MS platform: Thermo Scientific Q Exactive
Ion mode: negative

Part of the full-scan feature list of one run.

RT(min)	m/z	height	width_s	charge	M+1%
1.55	194.906	1.3e6	37	-	-
1.57	135.971	1.1e6	43	1	3
1.57	172.958	1.0e6	38	-	-
1.67	180.088	4.4e6	46	-	-
1.84	134.047	5.8e6	28	1	5
1.88	98.949	1.6e8	11	-	-
1.88	119.035	5.0e6	130	1	5
1.88	106.041	1.2e6	3	-	-
1.89	100.946	5.4e7	11	-	-
1.90	119.017	1.1e6	37	-	-
1.93	473.282	1.2e6	9	-	-
1.95	271.994	3.6e6	11	-	-
1.96	265.148	2.5e6	9	1	14
1.96	273.991	2.3e6	11	-	-
1.96	98.918	1.1e6	2	-	-
1.96	98.981	1.4e6	3	-	-
1.97	98.980	1.2e6	2	-	-
1.99	311.168	2.4e6	8	1	19
1.99	325.184	2.3e6	8	1	21
1.99	98.918	1.1e6	5	-	-
2.00	172.991	1.1e6	14	-	-
2.03	483.169	1.2e6	10	-	-
2.05	305.215	1.7e6	8	1	18
2.06	291.200	6.8e6	8	1	16
2.07	277.184	1.8e7	8	1	15
2.11	286.622	2.5e6	5	2	33
2.11	292.622	1.7e6	5	2	31
2.11	291.614	1.3e6	5	2	38
2.11	285.614	1.2e6	5	2	32
2.15	279.614	3.6e6	7	2	29
2.15	278.606	1.4e6	6	2	25
2.16	303.109	1.7e6	6	2	31
2.18	248.080	1.8e6	5	2	27
2.25	473.165	1.2e6	5	1	23
2.25	246.007	1.5e6	5	1	10
2.25	293.179	1.4e6	5	1	16
2.26	327.233	4.8e7	6	1	24
2.26	294.601	1.5e6	7	-	-
2.27	295.609	1.4e7	6	2	30
2.27	126.905	3.8e6	48	-	-
2.28	331.264	5.7e6	5	1	25
2.28	592.225	1.1e6	7	1	34
2.29	153.981	2.2e6	6	1	2
2.31	273.186	1.4e6	5	-	-
2.31	322.184	1.2e6	5	1	23
2.31	303.233	6.5e7	5	1	22
2.31	301.217	2.7e7	5	1	23
2.31	329.248	1.4e7	5	1	24
2.31	305.248	5.7e6	5	1	21
2.31	307.264	2.0e6	5	1	20
2.32	283.264	4.1e7	5	1	20
2.32	281.248	4.5e7	5	1	20
2.32	248.023	2.2e7	6	1	8
2.32	106.041	2.5e6	1	-	-
2.32	83.025	1.5e6	1	-	-
2.32	73.029	1.2e6	28	-	-
2.34	279.233	6.3e7	5	1	19
2.34	235.170	4.8e6	5	1	16
2.34	110.976	3.5e6	7	-	-
2.34	277.217	2.3e6	5	1	20
2.34	388.155	1.4e6	7	1	25
2.34	269.248	1.2e6	5	1	20
2.34	255.233	2.2e8	5	1	17
2.34	315.254	4.6e6	5	1	19
2.36	286.603	1.4e6	7	-	-
2.36	253.217	8.8e6	5	1	17
2.36	287.611	5.8e6	7	-	-
2.36	447.134	4.0e6	5	1	21
2.36	241.217	2.5e6	5	1	16
2.36	233.154	2.3e6	12	1	19
2.36	282.153	2.0e6	5	1	17
2.38	288.113	1.8e6	7	-	-
2.38	288.619	9.8e6	6	2	32
2.38	227.201	8.1e6	5	1	15
2.38	299.201	2.2e6	5	1	22
2.38	294.619	1.4e6	5	2	30
2.38	112.986	1.2e6	17	-	-
2.38	280.137	1.0e6	6	1	20
2.40	195.139	4.4e6	5	1	15
2.41	192.082	2.0e6	10	2	18
2.41	297.243	1.3e6	8	1	22
2.41	213.186	1.1e6	5	1	15
2.42	695.311	2.4e6	7	1	40
2.42	293.175	1.0e6	5	1	17
2.43	185.075	1.8e6	10	-	-
2.43	253.123	1.2e6	5	1	20
2.44	193.123	2.0e6	5	1	12
2.45	199.170	4.5e6	5	1	13
2.45	242.122	3.5e6	5	1	13
2.45	244.137	3.5e6	5	1	14
2.45	129.056	2.5e6	6	1	7
2.47	269.212	1.0e6	6	1	17
2.48	299.259	1.2e6	6	1	21
2.50	296.617	4.0e6	9	2	31
2.50	165.041	2.2e6	7	-	-
2.51	205.160	1.3e7	7	1	16
2.53	171.139	4.3e6	6	1	11
2.53	138.020	1.7e6	8	1	7
2.53	265.181	1.1e6	6	1	19
2.53	343.170	1.0e6	8	1	30
2.55	155.108	4.0e6	5	1	10
2.56	94.981	5.1e6	60	-	-
2.56	270.618	1.4e6	5	2	34
2.56	313.078	2.2e6	8	-	-
2.57	106.041	2.1e6	2	-	-
2.57	141.017	1.6e6	13	-	-
2.57	153.092	1.2e6	5	1	12
2.58	142.917	2.9e6	16	-	-
2.59	157.123	1.6e7	5	1	10
2.59	78.919	1.4e7	11	-	-
2.59	283.264	5.1e6	7	1	20
2.59	140.919	2.9e6	15	-	-
2.59	365.117	1.4e6	5	1	20
2.59	417.322	3.0e7	6	1	25
2.60	333.091	4.5e6	5	1	20
2.60	415.306	1.1e6	5	1	27
2.60	80.917	1.6e7	11	-	-
2.60	555.272	7.3e6	5	1	28
2.60	389.537	1.5e6	4	1	24
2.60	135.971	1.0e6	33	-	-
2.61	239.059	3.9e7	5	-	-
2.61	255.233	3.6e7	6	1	17
2.61	202.091	7.4e6	5	-	-
2.61	240.058	4.9e6	5	1	10
2.61	192.049	1.9e6	5	1	13
2.61	141.017	1.6e6	3	-	-
2.61	224.027	1.5e6	5	-	-
2.61	389.042	1.5e6	5	1	22
2.61	389.531	1.0e6	2	1	35
2.61	248.997	3.1e6	7	1	11
2.61	268.930	1.4e6	4	-	-
2.61	270.928	1.3e6	4	-	-
2.62	389.291	2.8e8	6	1	23
2.62	223.028	1.1e7	5	1	3
2.62	512.268	1.0e7	5	1	27
2.62	375.275	5.0e6	6	-	-
2.62	241.056	3.8e6	5	-	-
2.62	409.195	3.8e6	6	1	22
2.62	413.290	1.3e6	6	-	-
2.62	365.246	2.2e6	6	1	23
2.62	329.270	2.2e6	5	1	22
2.62	159.030	1.5e6	7	1	9
2.62	392.265	1.5e6	6	1	21
2.63	189.004	2.1e6	5	1	7
2.63	163.076	1.1e6	5	1	13
2.64	498.289	2.7e6	5	-	-
2.64	110.976	1.4e6	7	-	-
2.64	100.946	1.2e6	15	-	-
2.64	389.542	1.2e6	7	-	-
2.64	361.259	7.9e6	6	1	21
2.64	119.017	2.0e6	59	-	-
2.65	143.108	3.8e6	6	-	-
2.65	507.272	2.5e6	5	1	30
2.65	431.301	2.5e6	5	1	25
2.65	89.024	2.1e6	129	-	-
2.65	457.187	1.8e6	6	1	29
2.65	179.035	1.2e6	7	1	16
2.65	496.273	1.1e6	7	1	32
2.65	493.123	1.0e6	6	1	29
2.66	473.218	7.2e7	6	1	29
2.66	413.197	6.3e6	7	1	26
2.67	279.124	2.1e6	6	1	19
2.68	349.086	1.1e6	5	1	20
2.68	403.270	3.0e6	5	1	23
2.70	101.024	5.4e6	5	-	-
2.70	433.317	2.2e6	5	-	-
2.71	445.186	1.2e6	4	1	27
2.71	155.002	4.1e6	114	-	-
2.71	445.200	1.1e6	5	-	-
2.72	296.617	2.5e6	6	2	28
2.73	129.092	2.1e6	6	1	8
2.74	264.636	3.0e6	5	-	-
2.74	216.981	5.7e6	5	1	8
2.75	165.041	1.9e6	5	1	5
2.76	225.062	1.6e6	5	1	5
2.79	144.045	7.7e6	5	1	10
2.80	463.328	2.9e6	5	1	25
2.80	528.263	2.8e6	6	1	30
2.80	106.041	2.4e6	4	-	-
2.80	263.628	1.5e7	5	2	29
2.80	121.029	5.6e6	12	1	8
2.81	100.004	1.1e6	5	-	-
2.82	512.268	2.1e7	5	1	29
2.82	574.269	1.3e6	5	1	31
2.82	467.156	1.1e6	8	-	-
2.82	112.986	1.2e6	80	-	-
2.83	514.284	7.5e7	6	1	30
2.83	115.076	5.8e6	5	1	7
2.84	87.009	8.5e6	6	1	4
2.85	170.997	1.2e6	7	-	-
2.86	454.188	1.1e6	3	1	25
2.87	158.061	3.1e6	16	1	11
2.87	361.182	1.5e6	3	1	23
2.87	339.145	1.3e6	4	1	16
2.87	192.066	7.0e6	4	1	11
2.87	451.214	4.7e6	3	1	26
2.87	410.201	1.6e6	4	-	-
2.88	526.165	1.0e6	3	1	29
2.89	101.061	1.1e6	151	-	-
2.89	427.169	3.3e6	3	1	25
2.89	242.176	1.2e6	3	1	14
2.90	511.704	1.3e6	3	2	52
2.90	530.279	5.3e6	5	1	28
2.90	330.134	1.6e6	3	2	27
2.90	172.040	1.5e6	5	1	10
2.90	626.346	1.4e6	5	1	34
2.90	580.362	1.3e6	5	1	36
2.90	422.162	1.3e6	4	1	24
2.91	602.346	5.5e6	5	1	33
2.91	554.346	5.4e6	5	1	29
2.91	578.346	3.0e6	5	1	28
2.91	406.167	1.5e7	6	1	26
2.91	619.289	3.9e6	5	1	35
2.91	71.013	2.7e6	7	1	4
2.91	500.278	2.3e6	5	1	27
2.91	307.112	1.7e6	4	1	18
2.92	524.278	1.6e6	5	1	32
2.92	464.302	1.5e6	6	1	31
2.92	73.029	1.7e6	146	1	4
2.92	602.303	1.7e6	5	1	31
2.93	578.302	7.0e6	5	1	30
2.93	530.301	6.5e6	5	1	26
2.93	554.302	3.6e6	5	1	26
2.93	556.318	1.5e6	5	1	32
2.94	75.008	1.4e6	41	-	-
2.94	70.946	1.3e6	37	-	-
3.03	72.943	1.2e6	37	-	-
3.03	195.976	1.1e6	12	-	-
3.13	406.167	1.6e7	19	1	27
3.14	197.808	1.8e6	3	-	-
3.14	195.811	1.5e6	3	-	-
3.14	160.842	1.0e6	1	-	-
3.17	96.970	7.2e6	34	-	-
3.17	98.967	2.8e6	34	-	-
3.21	141.017	4.5e6	30	1	4
3.21	160.842	1.4e6	4	-	-
3.22	92.928	3.2e6	48	-	-
3.22	197.808	2.4e6	4	-	-
3.22	195.811	1.8e6	4	-	-
3.22	162.839	1.4e6	4	-	-
3.22	199.805	1.2e6	2	-	-
3.22	94.925	2.2e6	48	-	-
3.31	197.808	4.8e6	1	1	2
3.31	195.811	3.9e6	1	-	-
3.31	160.842	3.0e6	1	1	2
3.34	197.808	1.9e6	1	-	-
3.34	195.811	1.5e6	1	-	-
3.37	197.808	2.0e6	1	-	-
3.37	195.811	1.6e6	1	-	-
3.41	85.999	1.5e6	58	-	-
3.52	136.892	1.1e6	15	-	-
3.53	134.895	3.5e6	15	-	-
3.54	80.917	2.5e6	14	-	-
3.55	94.981	2.9e6	13	-	-
3.58	78.919	2.2e6	14	-	-
3.60	126.905	1.4e6	20	-	-
3.66	248.997	2.1e6	11	-	-
3.67	189.004	2.3e6	13	1	7
3.71	159.064	1.7e6	31	1	5
3.74	158.061	1.5e7	31	-	-
3.74	144.045	1.6e6	32	-	-
3.78	101.024	1.1e6	34	1	5
3.78	161.108	1.1e6	36	-	-
3.80	512.268	1.0e6	10	1	31
3.89	106.041	1.6e6	5	-	-
3.96	87.009	3.2e6	21	-	-
3.96	170.997	1.1e6	38	-	-
4.00	115.077	2.3e6	7	1	7
4.03	195.976	2.3e6	11	-	-
4.03	140.976	2.1e6	11	-	-
4.03	142.973	2.0e6	11	-	-
4.03	193.979	1.8e6	11	-	-
4.03	197.973	1.1e6	11	-	-
4.03	512.268	1.1e6	7	-	-
4.03	514.284	3.0e6	7	1	28
4.05	72.943	2.4e6	8	-	-
4.06	70.946	3.1e6	5	-	-
4.07	95.025	1.6e6	7	1	5
4.07	478.120	1.1e6	23	1	32
4.10	406.167	1.9e8	8	1	28
4.10	442.144	4.4e6	8	1	29
4.10	849.318	2.3e6	7	1	56
4.11	70.946	2.9e6	2	-	-
4.12	378.133	1.2e6	9	1	28
4.13	146.025	1.2e6	35	1	10
4.13	85.999	1.1e6	26	-	-
4.14	96.970	6.9e6	27	-	-
4.16	70.946	3.3e6	2	-	-
4.17	531.123	1.2e6	29	1	31
4.17	98.967	2.7e6	27	1	2
4.21	70.946	3.2e6	3	-	-
4.23	106.041	2.2e6	1	1	6
4.26	254.981	1.7e6	14	-	-
4.26	141.017	1.1e6	45	-	-
4.28	70.946	3.5e6	5	-	-
4.31	70.946	3.4e6	2	-	-
5.65	106.041	1.1e6	2	-	-
6.02	106.041	1.3e6	3	-	-
6.14	106.041	1.7e6	2	-	-
6.22	106.041	1.1e6	2	-	-
6.41	168.067	2.3e6	79	-	-
6.49	106.041	1.9e6	1	-	-
6.82	106.041	1.0e6	2	-	-
6.99	514.284	6.6e6	4	1	29
6.99	530.302	4.8e6	4	1	25
6.99	578.302	3.9e6	4	1	29
6.99	619.289	1.6e6	4	1	39
7.00	192.067	1.1e6	4	1	10
7.00	554.302	2.5e6	4	1	28
7.00	556.318	1.0e6	4	1	33
7.01	160.842	5.5e6	1	-	-
7.01	162.839	5.3e6	1	-	-
7.01	164.836	1.6e6	1	-	-
7.06	530.279	1.5e6	7	-	-
7.09	436.488	1.4e6	28	-	-
7.09	381.487	1.4e6	32	-	-
7.10	299.986	2.1e6	47	-	-
7.10	497.659	1.1e6	21	-	-
7.13	435.489	1.2e6	41	-	-
7.14	408.987	1.6e6	27	-	-
7.14	384.483	1.3e6	39	-	-
7.14	491.488	1.1e6	21	-	-
7.15	489.491	1.4e6	32	-	-
7.16	330.481	3.6e6	52	-	-
7.16	463.988	1.8e6	30	-	-
7.16	305.977	1.6e6	30	-	-
7.16	498.325	1.3e6	31	-	-
7.16	488.492	1.1e6	38	-	-
7.16	437.486	1.1e6	21	-	-
7.17	462.989	3.6e6	50	-	-
7.18	409.986	3.1e6	38	-	-
7.19	303.980	3.8e6	39	-	-
7.19	515.992	1.6e6	46	-	-
7.19	358.980	1.6e6	29	-	-
7.19	410.984	1.3e6	28	-	-
7.20	461.991	1.7e6	22	-	-
7.20	517.989	1.4e6	28	-	-
7.20	353.987	1.4e6	39	-	-
7.20	838.006	1.1e6	23	-	-
7.20	72.943	1.7e7	29	-	-
7.20	74.940	3.5e6	26	-	-
7.20	106.923	2.5e6	30	-	-
7.22	498.990	1.5e6	21	-	-
7.22	70.946	2.0e7	29	-	-
7.22	125.946	4.6e6	29	-	-
7.22	499.656	1.3e6	37	-	-
7.23	193.979	1.3e7	56	-	-
7.23	199.970	1.8e6	52	-	-
7.25	490.489	1.4e6	31	-	-
7.25	195.976	1.7e7	62	-	-
7.25	248.979	4.2e6	39	-	-
7.25	355.984	3.5e6	61	-	-
7.25	464.986	2.5e6	33	-	-
7.25	91.967	1.5e6	29	-	-
7.25	302.981	1.1e6	22	-	-
7.26	140.976	2.0e7	49	-	-
7.26	142.973	2.0e7	53	-	-
7.26	87.973	1.3e7	35	-	-
7.26	89.970	9.0e6	29	-	-
7.26	197.973	8.3e6	56	-	-
7.26	144.970	6.7e6	49	-	-
7.26	301.983	4.8e6	44	-	-
7.26	123.949	4.5e6	29	-	-
7.26	356.983	4.3e6	47	-	-
7.26	329.483	4.1e6	53	-	-
7.26	354.986	3.8e6	56	-	-
7.26	328.484	3.4e6	56	-	-
7.26	250.976	2.8e6	31	-	-
7.26	108.920	2.6e6	32	-	-
7.26	246.982	2.6e6	27	-	-
7.26	407.989	2.1e6	30	-	-
7.26	460.992	2.1e6	32	-	-
7.26	383.485	1.8e6	38	-	-
7.26	327.486	1.8e6	52	-	-
7.26	127.943	1.7e6	25	-	-
7.26	331.480	2.0e6	39	-	-
7.26	382.486	1.8e6	33	-	-
7.26	411.983	1.6e6	32	-	-
7.27	357.981	2.1e6	33	-	-
7.35	101.024	2.2e6	9	1	5
7.38	94.925	2.2e6	33	-	-
7.39	92.928	3.2e6	34	-	-
7.41	73.029	1.7e6	78	-	-
7.41	190.037	1.3e6	10	1	8
7.42	142.998	1.3e6	4	-	-
7.43	302.066	1.3e7	9	1	11
7.44	279.039	2.3e7	7	1	10
7.44	243.062	5.1e6	9	1	10
7.44	100.023	2.1e6	13	-	-
7.45	162.839	4.9e6	10	1	3
7.45	160.842	4.8e6	10	-	-
7.45	144.012	1.9e6	13	-	-
7.45	182.930	1.5e6	7	1	12
7.45	122.976	1.1e6	9	-	-
7.45	213.017	3.4e6	10	-	-
7.45	215.014	1.2e6	11	1	8
7.46	96.970	4.6e6	16	1	1
7.46	142.998	1.5e6	9	1	6
7.47	226.996	5.3e6	11	1	7
7.47	209.949	3.0e6	13	1	13
